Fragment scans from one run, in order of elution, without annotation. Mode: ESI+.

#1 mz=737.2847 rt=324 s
155.0509:74 189.0621:72 242.9358:81 269.0616:77 292.0183:100 336.9404:83 346.8691:74 357.1601:83 371.1742:68 434.4124:77 437.9830:91 454.7217:72 572.5328:79 690.7817:96

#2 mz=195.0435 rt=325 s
95.0492:60 96.0503:28 121.0303:100 134.0368:27 134.9554:27 140.0452:28 149.0618:56 150.0552:34 151.0303:21 160.9926:22 165.0636:26 166.0726:22 174.9674:25 193.1396:24

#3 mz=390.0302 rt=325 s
109.1036:32 231.0419:33 232.0553:100 233.0496:33 234.0499:30 236.0368:35 244.0619:40 258.0655:46 260.0570:28 302.1331:50 303.1295:33 304.1286:53 306.1171:27 348.1315:31

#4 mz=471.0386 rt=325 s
120.0768:37 123.0457:31 142.0769:43 166.0432:69 168.0339:56 185.0915:51 186.0531:31 188.0810:31 215.1085:100 231.0881:48 243.1013:64 244.1067:31 278.0513:39 343.3752:35

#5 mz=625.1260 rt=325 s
170.0926:52 220.9277:43 223.9316:51 256.0931:51 256.1170:60 267.0837:56 271.1355:44 283.1320:43 311.1316:100 324.1480:43 355.1845:42 383.0938:47 440.8326:56 621.4252:47

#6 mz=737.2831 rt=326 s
253.0589:80 290.9072:78 323.3870:100 341.1107:98 360.8671:78 400.9794:94 434.0268:100 501.2090:86 503.8593:100 513.2035:78 513.5778:82 568.0551:84 591.3287:86 592.4182:86

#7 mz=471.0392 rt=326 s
130.0665:47 145.0661:44 149.0581:60 165.0610:44 171.9640:48 178.7898:46 185.0960:49 215.0645:43 215.1066:100 231.1015:92 243.1042:69 244.1067:43 254.1301:44 450.2426:48

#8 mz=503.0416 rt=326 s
158.9637:28 319.0708:24 324.1749:29 341.0483:26 344.1464:16 365.1064:29 403.1743:100 404.1842:68 405.1789:36 419.1304:26 437.2336:18 441.2714:41 470.1762:25 501.2188:50

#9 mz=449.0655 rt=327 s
168.0791:25 183.0869:27 194.0534:36 211.0857:30 211.1221:30 212.1189:23 217.0488:26 218.9501:28 236.9305:27 254.1292:100 254.1618:33 298.8635:30 300.8693:23 447.3165:29

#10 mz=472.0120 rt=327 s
154.0413:46 159.0778:30 161.0610:29 165.0539:49 166.0404:49 168.0393:31 177.0534:46 203.0691:100 204.0739:32 215.0708:36 217.1220:33 233.1159:48 245.1157:90 273.1118:42

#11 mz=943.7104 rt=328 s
154.0392:15 168.0455:10 217.1250:11 245.1107:22 273.1120:13 275.1356:13 426.1364:10 431.1719:10 463.2174:24 472.1523:100 473.1592:20 474.1419:21 562.2643:49 563.2607:14

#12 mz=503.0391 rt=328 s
145.0900:39 187.0070:39 203.0947:31 235.0684:36 250.0977:33 251.0901:30 257.1371:44 289.1344:35 294.1921:41 327.0730:50 399.1639:44 403.1719:100 471.1904:34 501.2192:46

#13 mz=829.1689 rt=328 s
240.1148:56 324.1693:83 325.1857:35 352.1655:39 353.1657:33 359.1336:30 403.1901:35 438.1786:35 448.0111:30 449.2276:100 450.2424:29 548.0555:33 613.0713:35 623.1356:36

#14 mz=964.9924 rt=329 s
166.0386:3 233.1157:3 313.1110:7 472.1503:10 473.1465:4 474.1475:6 494.1336:100 495.1361:26 496.1314:33 497.1357:8 528.1097:3 584.2432:12 585.2504:3 586.2460:3

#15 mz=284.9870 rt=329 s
110.0006:60 118.0635:53 125.0116:43 142.0470:46 154.0497:48 163.0469:100 171.9768:47 178.7979:43 190.0600:97 203.0698:52 204.0784:66 218.9969:48 233.9892:44 245.1274:49

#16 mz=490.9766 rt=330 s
154.0387:40 166.0439:45 168.0394:50 187.0077:56 192.9928:38 201.1225:58 217.0427:56 245.1144:54 246.1233:58 255.0317:45 273.1072:100 345.0643:42 472.1700:37 489.3294:39

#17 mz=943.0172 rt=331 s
154.0423:12 166.0423:11 168.0361:5 203.0678:5 233.1164:9 237.1019:4 245.1185:14 273.1131:7 370.0868:6 472.1512:100 473.1548:20 474.1509:26 475.1525:7 562.2678:9

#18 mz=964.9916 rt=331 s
156.0386:5 273.1125:9 357.1710:5 373.0935:5 474.1487:6 479.8660:6 494.1337:100 494.4852:5 495.1395:25 496.1237:24 497.1288:5 561.1411:5 584.2432:14 585.2584:9

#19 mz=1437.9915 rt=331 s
268.7382:30 317.0685:27 424.1894:27 494.1287:100 495.1310:82 496.1282:37 497.1708:25 498.1432:22 516.1306:53 517.1286:30 614.1259:24 920.3008:21 986.3070:22 1108.1178:23

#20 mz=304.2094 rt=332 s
127.0090:47 131.0807:48 154.0444:54 158.0665:45 174.0266:45 185.0308:43 203.0578:40 204.0715:53 212.1535:49 212.2351:100 212.2637:59 231.1000:47 232.9250:54 244.9530:46

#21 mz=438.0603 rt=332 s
95.0444:25 107.9755:30 121.0626:100 123.1163:27 137.0594:62 147.1179:25 178.0791:53 217.0487:30 217.0956:26 259.0971:26 292.0385:26 303.1241:23 340.1114:32 382.1435:23

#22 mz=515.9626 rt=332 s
97.1005:73 119.0430:82 171.1349:95 195.0776:64 244.0139:100 265.1354:69 324.1459:53 326.8965:73 332.8718:89 355.1354:82 371.1509:53 430.0922:69 451.3198:65 472.0938:80

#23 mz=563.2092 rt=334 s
185.9388:85 203.0634:71 260.9617:42 276.8343:38 286.8275:81 288.8771:46 301.7465:98 337.1118:56 346.8577:52 360.3149:88 405.2506:52 436.9665:58 440.1219:52 561.3643:100

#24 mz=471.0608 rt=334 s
121.1077:31 130.1051:57 157.8794:32 165.0575:40 166.0951:100 168.0941:32 171.1455:34 190.1204:56 191.1648:36 202.1623:31 215.1458:31 230.1673:32 259.1873:52 325.2901:35

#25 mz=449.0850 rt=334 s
144.1268:35 145.1335:17 183.1516:18 185.1669:36 211.1546:23 240.1890:87 241.1569:43 241.1923:16 254.2080:29 256.1904:100 268.1901:17 296.2684:32 322.2605:20 324.2733:46

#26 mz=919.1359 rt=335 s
471.3515:100 472.3535:29 473.3539:5 678.1896:3 790.2448:3

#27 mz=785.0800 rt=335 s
121.0639:22 247.2301:16 260.1970:19 284.1244:18 333.3091:19 336.3213:20 337.2122:66 392.1877:16 470.0545:21 471.3542:100 472.3555:37 473.3315:14 511.1824:19 532.1727:15

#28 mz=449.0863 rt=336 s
144.1732:21 183.2085:12 185.2255:20 211.2209:18 240.2666:65 241.2384:15 241.2678:11 254.2914:19 256.2719:100 257.2755:15 268.2774:9 296.3652:17 322.3608:13 324.3779:31

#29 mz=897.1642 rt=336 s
149.1903:13 256.2721:46 296.3658:9 322.3596:34 324.3772:100 325.3785:27 352.3889:14 367.4102:21 404.4549:96 405.4596:20 432.4706:9 449.5057:53 450.5073:10 451.5145:10

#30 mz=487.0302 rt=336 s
193.1525:83 231.2481:91 245.2122:70 251.2163:85 269.2339:98 287.2577:85 311.2333:100 330.2896:75 348.2940:85 380.3589:89 425.4218:70 430.4505:72 432.3443:100 444.4117:83

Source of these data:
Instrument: maXis
Study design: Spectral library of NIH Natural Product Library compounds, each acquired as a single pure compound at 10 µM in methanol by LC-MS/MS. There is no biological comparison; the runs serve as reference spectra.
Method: Bruker maXis qTOF, positive ESI, C18 reversed phase LC-MS/MS
Run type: standard
Data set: NIH Natural Products Library
Repository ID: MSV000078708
